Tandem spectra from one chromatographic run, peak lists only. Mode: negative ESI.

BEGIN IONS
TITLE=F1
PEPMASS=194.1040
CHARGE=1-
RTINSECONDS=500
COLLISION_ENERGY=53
58.3764 57
66.1800 74
72.5582 84
73.9288 100
82.9139 81
139.0542 78
162.2915 97
END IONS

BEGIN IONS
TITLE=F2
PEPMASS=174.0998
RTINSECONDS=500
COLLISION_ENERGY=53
91.9936 64
143.9735 45
156.0764 100
174.1001 78
END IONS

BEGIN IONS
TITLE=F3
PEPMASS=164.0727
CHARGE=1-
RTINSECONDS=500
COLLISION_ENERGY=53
57.0856 22
61.0221 24
84.0815 23
91.9890 100
148.0504 40
END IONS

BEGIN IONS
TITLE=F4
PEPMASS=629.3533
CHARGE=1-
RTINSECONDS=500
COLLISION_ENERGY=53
54.0051 23
91.9890 100
106.9505 25
136.0163 30
186.1261 29
279.0194 28
629.3526 70
END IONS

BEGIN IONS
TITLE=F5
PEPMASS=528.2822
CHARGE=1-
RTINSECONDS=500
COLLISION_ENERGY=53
57.8956 18
68.0993 19
80.9993 17
91.9891 100
109.0177 18
114.0574 99
267.2268 20
272.1073 20
431.3545 19
528.2872 54
END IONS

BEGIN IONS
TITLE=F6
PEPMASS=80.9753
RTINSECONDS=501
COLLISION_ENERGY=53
66.2476 100
END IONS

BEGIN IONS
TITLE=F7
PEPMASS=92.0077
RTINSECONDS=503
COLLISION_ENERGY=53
52.4931 74
54.6233 78
74.3707 73
85.3480 78
86.3662 100
END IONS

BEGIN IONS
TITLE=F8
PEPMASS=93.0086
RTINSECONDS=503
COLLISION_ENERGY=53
55.5455 89
57.1504 85
62.5463 94
68.2340 93
70.9761 88
89.8104 100
END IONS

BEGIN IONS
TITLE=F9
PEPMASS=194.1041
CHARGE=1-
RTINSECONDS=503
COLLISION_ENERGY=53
65.9305 43
71.8779 46
91.9930 100
115.9243 53
134.0276 44
END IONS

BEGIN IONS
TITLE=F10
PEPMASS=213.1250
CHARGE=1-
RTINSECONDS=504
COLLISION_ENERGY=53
91.9881 41
91.9931 69
115.8911 29
171.1677 31
213.1254 100
END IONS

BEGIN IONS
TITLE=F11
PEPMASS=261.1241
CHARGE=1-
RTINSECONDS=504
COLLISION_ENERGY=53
91.9921 100
95.9444 40
120.8580 44
261.1255 55
END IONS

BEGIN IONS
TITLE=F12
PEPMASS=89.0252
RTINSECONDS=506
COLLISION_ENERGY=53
71.0138 4
89.0252 100
END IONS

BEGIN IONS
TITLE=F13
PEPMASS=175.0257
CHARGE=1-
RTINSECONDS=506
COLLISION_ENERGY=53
53.8907 27
87.0098 100
91.9902 68
115.0051 43
161.4811 27
END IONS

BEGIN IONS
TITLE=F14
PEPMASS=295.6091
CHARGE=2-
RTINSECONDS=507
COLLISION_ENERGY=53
54.7130 4
79.9578 75
80.9658 10
91.9911 7
96.9612 100
106.9825 5
126.0747 4
136.8427 4
143.8148 5
146.1974 4
153.9967 5
155.4364 4
194.4737 5
295.6081 10
419.9266 4
444.6844 4
494.2563 19
567.0990 5
END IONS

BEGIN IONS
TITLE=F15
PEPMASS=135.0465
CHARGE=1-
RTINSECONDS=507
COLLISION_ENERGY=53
65.0145 54
89.0251 35
91.9889 34
92.0262 83
107.0514 68
135.0469 100
END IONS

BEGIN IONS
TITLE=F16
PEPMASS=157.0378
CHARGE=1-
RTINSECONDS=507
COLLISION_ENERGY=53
59.0250 100
91.9901 84
98.0087 75
106.0299 62
109.0107 83
115.0364 92
134.9242 66
END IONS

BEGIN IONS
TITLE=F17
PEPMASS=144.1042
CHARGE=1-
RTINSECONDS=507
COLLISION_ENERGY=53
57.2422 73
60.1096 75
61.3235 79
68.1944 72
74.6999 73
83.8620 83
91.9939 100
101.4387 81
101.5630 80
104.1852 87
112.4301 91
END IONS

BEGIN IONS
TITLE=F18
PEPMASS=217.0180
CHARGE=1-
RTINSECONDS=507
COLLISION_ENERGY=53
80.9655 100
91.9922 28
135.0469 18
145.1590 11
END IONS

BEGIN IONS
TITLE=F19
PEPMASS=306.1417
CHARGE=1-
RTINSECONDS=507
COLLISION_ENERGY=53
59.0249 22
64.0531 21
97.0054 100
114.0320 56
146.9140 23
157.0386 27
273.6986 27
281.2136 29
298.3309 25
END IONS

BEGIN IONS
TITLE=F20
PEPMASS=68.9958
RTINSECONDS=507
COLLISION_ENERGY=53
66.4171 100
END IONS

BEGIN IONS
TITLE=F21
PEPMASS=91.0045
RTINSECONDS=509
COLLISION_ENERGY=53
51.1868 100
54.2089 79
56.7269 70
57.9576 74
68.4152 81
85.2714 91
85.3442 80
86.1388 78
88.1762 82
END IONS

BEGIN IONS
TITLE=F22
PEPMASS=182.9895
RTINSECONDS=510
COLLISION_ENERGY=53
68.9958 100
112.9871 27
END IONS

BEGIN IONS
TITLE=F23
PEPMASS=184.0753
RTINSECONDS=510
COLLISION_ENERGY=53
68.9958 100
69.9993 53
91.9913 36
112.9866 11
113.9904 16
132.0984 7
END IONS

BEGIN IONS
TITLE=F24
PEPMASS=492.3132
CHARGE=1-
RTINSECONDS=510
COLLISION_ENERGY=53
54.0495 60
55.9881 58
91.9891 100
358.3802 77
473.0516 86
END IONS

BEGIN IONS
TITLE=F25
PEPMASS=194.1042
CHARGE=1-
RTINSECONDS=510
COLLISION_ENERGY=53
54.0354 73
91.9914 100
97.9814 76
142.1172 73
159.9996 87
END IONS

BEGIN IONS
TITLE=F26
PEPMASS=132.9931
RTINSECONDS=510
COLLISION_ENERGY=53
58.9591 12
68.9959 100
71.0140 33
115.0050 32
END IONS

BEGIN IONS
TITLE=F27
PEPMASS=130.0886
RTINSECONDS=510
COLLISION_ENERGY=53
54.5635 12
58.0134 11
72.8144 12
90.3647 14
106.1408 13
130.0887 100
END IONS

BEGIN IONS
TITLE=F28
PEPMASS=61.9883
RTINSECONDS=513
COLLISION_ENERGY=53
61.9884 100
END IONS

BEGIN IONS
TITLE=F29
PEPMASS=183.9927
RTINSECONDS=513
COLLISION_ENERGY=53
51.8937 5
68.9958 100
69.9992 48
91.9924 10
113.9906 13
153.0131 6
END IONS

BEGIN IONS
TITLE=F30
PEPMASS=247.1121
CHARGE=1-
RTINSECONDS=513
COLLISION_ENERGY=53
91.9907 82
141.1057 34
145.8998 36
237.9189 34
247.1129 100
END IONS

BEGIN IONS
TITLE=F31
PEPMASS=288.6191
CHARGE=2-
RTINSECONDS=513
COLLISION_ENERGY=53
54.6739 8
54.7394 8
55.7471 8
66.8324 8
73.1642 8
79.9578 74
80.9657 100
85.9955 10
91.9905 32
102.7828 10
106.9821 12
177.6781 9
423.8968 10
496.2734 62
512.3430 12
END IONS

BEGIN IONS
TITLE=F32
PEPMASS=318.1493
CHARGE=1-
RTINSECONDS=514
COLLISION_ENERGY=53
52.9593 26
91.9898 100
263.3213 39
318.1487 58
END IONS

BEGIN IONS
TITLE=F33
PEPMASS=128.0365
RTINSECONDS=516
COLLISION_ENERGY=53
50.3682 10
55.8643 14
95.3414 14
96.4808 13
109.1306 15
112.8043 14
128.0368 100
END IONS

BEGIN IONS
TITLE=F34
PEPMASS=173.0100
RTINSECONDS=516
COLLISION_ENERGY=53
71.0142 73
89.8984 30
90.0807 27
91.9935 100
114.9318 27
143.0001 31
154.9494 96
166.0520 31
END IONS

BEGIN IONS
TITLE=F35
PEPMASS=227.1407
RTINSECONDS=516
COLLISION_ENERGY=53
53.9563 28
65.0078 31
91.9886 47
91.9934 42
114.0580 60
196.2278 45
227.1407 100
END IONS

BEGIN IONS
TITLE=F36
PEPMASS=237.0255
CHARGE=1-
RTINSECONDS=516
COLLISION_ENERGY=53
51.7689 65
67.8760 60
73.8022 62
91.9879 95
91.9929 100
92.2629 75
183.6193 66
232.5989 82
END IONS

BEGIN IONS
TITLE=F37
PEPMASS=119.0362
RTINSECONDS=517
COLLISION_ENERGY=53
58.3659 77
65.6198 83
83.6291 97
91.9902 100
98.0099 99
114.3080 95
END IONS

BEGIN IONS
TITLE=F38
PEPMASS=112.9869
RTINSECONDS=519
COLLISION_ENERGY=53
68.9958 100
112.9874 4
END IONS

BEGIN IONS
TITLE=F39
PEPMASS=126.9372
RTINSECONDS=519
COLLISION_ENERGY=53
82.9466 100
84.0595 7
86.9583 6
91.9897 8
104.0852 8
END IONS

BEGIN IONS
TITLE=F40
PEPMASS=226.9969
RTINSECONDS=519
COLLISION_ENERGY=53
59.0139 55
71.0142 46
91.9905 87
111.0100 40
112.9897 100
134.1099 34
147.9904 34
194.7885 44
195.1516 44
END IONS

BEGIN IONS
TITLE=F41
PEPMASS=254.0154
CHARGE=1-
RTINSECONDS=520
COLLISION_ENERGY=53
61.9883 100
75.9822 2
91.9917 7
129.0838 2
205.9644 2
END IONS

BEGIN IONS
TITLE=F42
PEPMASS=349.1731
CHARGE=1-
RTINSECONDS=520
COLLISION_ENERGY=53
53.9367 4
61.9883 100
91.9933 5
126.9512 5
193.8575 5
220.1634 5
END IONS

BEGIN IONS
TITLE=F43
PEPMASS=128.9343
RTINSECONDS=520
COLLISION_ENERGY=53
84.9438 100
87.8745 23
89.0962 24
107.0686 26
END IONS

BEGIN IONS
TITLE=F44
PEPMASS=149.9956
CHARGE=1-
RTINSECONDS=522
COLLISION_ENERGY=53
50.6410 29
56.5715 26
61.0703 30
91.9931 60
121.3959 34
149.9957 100
END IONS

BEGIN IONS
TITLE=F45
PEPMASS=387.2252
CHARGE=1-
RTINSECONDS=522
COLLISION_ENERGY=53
72.9713 6
75.0101 5
75.9368 5
83.9894 6
87.0573 13
91.9918 25
100.0899 7
112.0784 9
116.0733 31
129.1048 100
173.0947 9
186.1261 30
302.8782 6
343.2009 14
387.2253 59
END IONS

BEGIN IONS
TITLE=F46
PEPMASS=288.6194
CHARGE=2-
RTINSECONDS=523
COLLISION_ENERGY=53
65.6105 6
79.9578 67
80.9657 100
91.9939 15
101.6909 5
106.9823 13
120.0839 5
121.3647 5
124.0087 7
163.7374 6
204.3444 6
212.7477 5
284.8633 6
286.1982 6
286.7280 5
496.2731 40
497.2783 24
502.7328 7
END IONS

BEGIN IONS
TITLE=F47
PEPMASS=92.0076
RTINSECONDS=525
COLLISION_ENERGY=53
78.4470 100
END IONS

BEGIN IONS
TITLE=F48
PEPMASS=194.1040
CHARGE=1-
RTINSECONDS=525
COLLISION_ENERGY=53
71.9192 16
75.9281 16
88.0420 14
91.9899 100
101.9767 15
117.0913 15
175.7851 20
END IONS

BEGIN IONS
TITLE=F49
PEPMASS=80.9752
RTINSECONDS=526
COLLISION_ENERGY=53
51.1903 100
69.1084 88
END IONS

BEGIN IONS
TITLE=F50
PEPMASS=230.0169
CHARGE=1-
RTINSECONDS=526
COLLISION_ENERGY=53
61.9883 33
68.9958 100
69.0095 16
69.9992 41
91.9894 23
91.9946 11
96.0214 18
97.0053 8
97.9510 7
112.9871 22
113.9902 10
124.0169 25
167.0221 78
END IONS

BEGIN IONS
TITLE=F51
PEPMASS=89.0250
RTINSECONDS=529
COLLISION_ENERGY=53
68.9203 3
69.0886 3
71.0140 5
89.0251 100
END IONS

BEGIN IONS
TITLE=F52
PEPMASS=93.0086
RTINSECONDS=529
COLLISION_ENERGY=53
64.7653 59
84.0794 55
93.0102 100
END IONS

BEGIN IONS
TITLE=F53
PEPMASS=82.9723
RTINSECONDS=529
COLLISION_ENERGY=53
78.6207 100
END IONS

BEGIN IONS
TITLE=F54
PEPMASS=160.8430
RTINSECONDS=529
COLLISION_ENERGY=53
55.0354 3
91.9912 6
116.0346 4
124.8965 4
160.8434 100
END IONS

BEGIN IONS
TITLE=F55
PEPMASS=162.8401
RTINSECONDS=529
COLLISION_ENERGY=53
61.4872 4
79.7112 4
80.2572 4
91.9901 27
128.9196 4
151.3371 4
162.8405 100
END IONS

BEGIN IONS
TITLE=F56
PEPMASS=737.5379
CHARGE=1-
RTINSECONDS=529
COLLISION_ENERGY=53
78.9594 100
168.0441 2
687.5482 3
737.5403 3
END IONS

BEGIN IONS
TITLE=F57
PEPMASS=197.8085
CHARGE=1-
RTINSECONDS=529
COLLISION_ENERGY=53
84.9767 3
91.9894 4
114.0186 3
160.8435 38
162.8405 100
197.8083 26
END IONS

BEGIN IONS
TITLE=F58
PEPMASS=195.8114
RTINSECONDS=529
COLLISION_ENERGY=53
91.9918 41
152.0175 6
160.8434 100
195.8123 18
END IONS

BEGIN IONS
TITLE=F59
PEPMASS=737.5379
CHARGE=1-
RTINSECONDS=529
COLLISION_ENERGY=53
78.9595 100
168.0445 2
688.5557 3
END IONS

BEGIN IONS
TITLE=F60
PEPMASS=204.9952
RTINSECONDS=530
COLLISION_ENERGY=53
51.9377 27
62.0367 30
91.9878 34
91.9932 50
92.0134 31
124.0164 41
126.1259 32
167.0226 100
END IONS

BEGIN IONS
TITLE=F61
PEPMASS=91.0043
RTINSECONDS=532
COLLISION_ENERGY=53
58.1856 99
59.0882 100
END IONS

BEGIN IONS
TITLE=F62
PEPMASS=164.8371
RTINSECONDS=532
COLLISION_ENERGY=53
72.0412 4
91.9889 12
91.9947 9
111.0132 4
125.0402 5
129.0082 5
164.8373 100
END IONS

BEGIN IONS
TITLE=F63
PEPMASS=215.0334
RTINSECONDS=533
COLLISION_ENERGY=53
53.7492 73
55.3696 70
69.7814 70
75.1754 77
76.8399 73
91.9887 84
91.9935 100
179.6880 80
185.1799 77
END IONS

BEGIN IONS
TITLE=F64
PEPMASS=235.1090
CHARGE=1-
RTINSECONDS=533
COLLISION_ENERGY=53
70.0300 19
87.0571 86
91.9890 37
123.8943 20
134.0775 23
171.1808 28
235.1099 100
END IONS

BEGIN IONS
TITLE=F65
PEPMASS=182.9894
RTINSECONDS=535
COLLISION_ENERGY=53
68.9958 100
112.9871 24
END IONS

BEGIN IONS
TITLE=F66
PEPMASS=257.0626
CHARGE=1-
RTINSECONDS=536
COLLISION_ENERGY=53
57.0334 22
91.9917 100
128.9454 27
147.9153 25
END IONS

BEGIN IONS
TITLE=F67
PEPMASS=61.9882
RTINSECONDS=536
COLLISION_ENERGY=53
61.9884 100
END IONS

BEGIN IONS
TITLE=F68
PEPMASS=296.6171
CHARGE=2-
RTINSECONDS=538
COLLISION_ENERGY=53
79.9578 69
80.9656 7
95.9533 2
96.9612 100
106.9822 6
124.0088 4
296.6173 18
496.2743 20
END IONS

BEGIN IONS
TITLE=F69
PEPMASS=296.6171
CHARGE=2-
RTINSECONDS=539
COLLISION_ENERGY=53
79.9577 71
80.9656 7
91.9900 2
95.9531 3
96.9611 100
106.9822 5
124.0088 3
296.6175 12
496.2740 11
497.2780 8
END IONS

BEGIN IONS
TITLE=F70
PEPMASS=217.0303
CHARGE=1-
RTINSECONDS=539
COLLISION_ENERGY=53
54.1635 31
65.7225 29
73.4966 36
74.4121 31
91.9902 100
133.1586 39
END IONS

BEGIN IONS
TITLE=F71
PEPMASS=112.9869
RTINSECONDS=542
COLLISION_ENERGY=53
68.9958 100
112.9871 4
END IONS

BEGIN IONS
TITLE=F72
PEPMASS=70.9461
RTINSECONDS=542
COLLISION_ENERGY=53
54.5668 100
END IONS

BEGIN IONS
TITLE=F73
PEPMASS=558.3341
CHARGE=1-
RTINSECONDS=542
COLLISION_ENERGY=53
78.9594 100
79.9577 23
80.9656 2
81.9538 3
91.9888 2
91.9937 2
96.9611 33
98.9571 4
152.9972 2
168.0444 2
224.0706 3
282.2518 2
283.2646 19
284.2676 38
496.2714 2
497.2789 4
498.2768 2
509.3446 23
END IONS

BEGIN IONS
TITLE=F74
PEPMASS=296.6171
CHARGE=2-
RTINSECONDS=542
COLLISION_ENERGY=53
79.9578 67
80.9577 2
80.9656 8
81.9536 11
81.9620 1
82.9615 1
95.9531 2
96.9611 100
97.9602 2
98.9568 15
98.9652 3
106.9821 5
124.0087 3
496.2745 3
497.2776 14
498.2758 7
END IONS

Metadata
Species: Mus musculus
Mass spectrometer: Thermo Q Exactive Orbitrap
Treatment: intracerebroventricular leptin
Time: 4 h after injection
Material: duodenum intestinal content
Dose: 3 µg per mouse
This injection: treatment group: Leptin; chromatography: HILIC; Merck SeQuant ZIC-HILIC (150 x 2.1 mm, 5 µm)
Project: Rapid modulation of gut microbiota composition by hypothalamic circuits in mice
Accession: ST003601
